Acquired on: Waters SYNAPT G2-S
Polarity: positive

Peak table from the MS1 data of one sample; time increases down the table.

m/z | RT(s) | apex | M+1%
743.5258 | 754 | 1.4e3 | -
759.4352 | 754 | 8.3e2 | -
821.5083 | 754 | 7.5e2 | -
817.5721 | 754 | 2.8e2 | -
842.0482 | 759 | 6.0e2 | -
795.5576 | 759 | 4.9e2 | -
102.0909 | 759 | 2.5e2 | -
794.5664 | 762 | 1.8e3 | -
829.4965 | 762 | 3.9e2 | -
807.7227 | 762 | 3.4e2 | 166
806.9539 | 762 | 2.7e2 | -
821.5869 | 762 | 1.9e2 | -
806.6821 | 767 | 4.7e2 | -
808.2233 | 767 | 4.3e2 | 76
806.8711 | 767 | 3.4e2 | -
808.2028 | 767 | 3.3e2 | -
807.1164 | 767 | 3.2e2 | -
731.5443 | 771 | 1.4e3 | -
841.5579 | 771 | 1.3e3 | -
807.6293 | 771 | 6.2e2 | 79
806.6476 | 771 | 5.4e2 | -
808.1695 | 771 | 4.8e2 | -
807.8224 | 771 | 3.9e2 | -
808.2670 | 771 | 3.8e2 | -
806.7095 | 771 | 3.1e2 | -
770.5545 | 771 | 2.5e2 | -
835.5888 | 775 | 1.8e3 | -
806.5121 | 775 | 8.6e2 | 77
645.4751 | 775 | 8.5e2 | -
808.0262 | 775 | 4.4e2 | -
806.7512 | 775 | 2.2e2 | -
848.5618 | 779 | 5.2e2 | -
465.1734 | 779 | 3.3e2 | -
842.0605 | 787 | 1.1e3 | -
785.5696 | 787 | 6.2e2 | -
332.3313 | 787 | 3.0e2 | -
230.1442 | 787 | 3.0e2 | -
123.0918 | 791 | 9.1e2 | -
215.1252 | 791 | 5.8e2 | -
139.1232 | 791 | 5.8e2 | -
189.1124 | 791 | 4.3e2 | -
768.4757 | 791 | 3.3e2 | -
217.1050 | 795 | 1.2e3 | -
100.1124 | 795 | 9.6e2 | -
213.1106 | 795 | 6.9e2 | -
317.1195 | 795 | 5.6e2 | -
273.0945 | 795 | 3.5e2 | -
670.6099 | 799 | 1.8e3 | -
167.1545 | 799 | 1.0e3 | -
813.5500 | 799 | 8.3e2 | -
778.4742 | 808 | 1.6e3 | -
807.0026 | 808 | 1.5e3 | -
133.0640 | 811 | 1.6e3 | -
796.4938 | 811 | 1.3e3 | -
786.4416 | 811 | 1.1e3 | -
788.6158 | 811 | 9.5e2 | -
125.9862 | 816 | 1.9e3 | -
508.2071 | 816 | 1.1e3 | -
258.8629 | 816 | 1.1e3 | -
173.0791 | 816 | 8.8e2 | -
156.8897 | 820 | 1.7e3 | -
215.8908 | 820 | 1.2e3 | -
116.9754 | 820 | 1.0e3 | -
273.8560 | 820 | 8.8e2 | -
184.8852 | 825 | 1.8e3 | -
197.9158 | 825 | 1.3e3 | -
196.8867 | 825 | 1.2e3 | -
214.8880 | 825 | 7.4e2 | -
292.8607 | 825 | 4.5e2 | -
145.9296 | 828 | 6.0e2 | -
235.8669 | 828 | 5.9e2 | -
260.8884 | 828 | 4.8e2 | -
221.8947 | 828 | 4.1e2 | -
131.9507 | 833 | 1.8e3 | -
135.9923 | 833 | 1.7e3 | -
102.0133 | 833 | 1.1e3 | -
295.8357 | 833 | 1.0e3 | -
136.4628 | 833 | 7.8e2 | -
201.8647 | 833 | 6.6e2 | -
219.8989 | 833 | 6.2e2 | -
131.9737 | 833 | 5.7e2 | -
185.8941 | 833 | 5.6e2 | -
363.7884 | 833 | 5.5e2 | -
329.8098 | 833 | 4.8e2 | -
256.8906 | 833 | 4.7e2 | -
207.9847 | 833 | 3.7e2 | -
204.3965 | 833 | 3.3e2 | -
361.7841 | 833 | 3.0e2 | -
303.8833 | 837 | 1.8e3 | -
172.9770 | 837 | 1.7e3 | 22
173.8697 | 837 | 8.2e2 | -
171.4192 | 837 | 6.9e2 | -
373.8150 | 837 | 6.3e2 | -
160.9499 | 837 | 4.8e2 | -
206.9506 | 837 | 4.8e2 | -
215.8648 | 837 | 4.7e2 | -
280.8688 | 837 | 4.5e2 | -
318.7929 | 837 | 3.3e2 | -
239.8571 | 837 | 2.9e2 | -
186.9557 | 837 | 2.7e2 | -
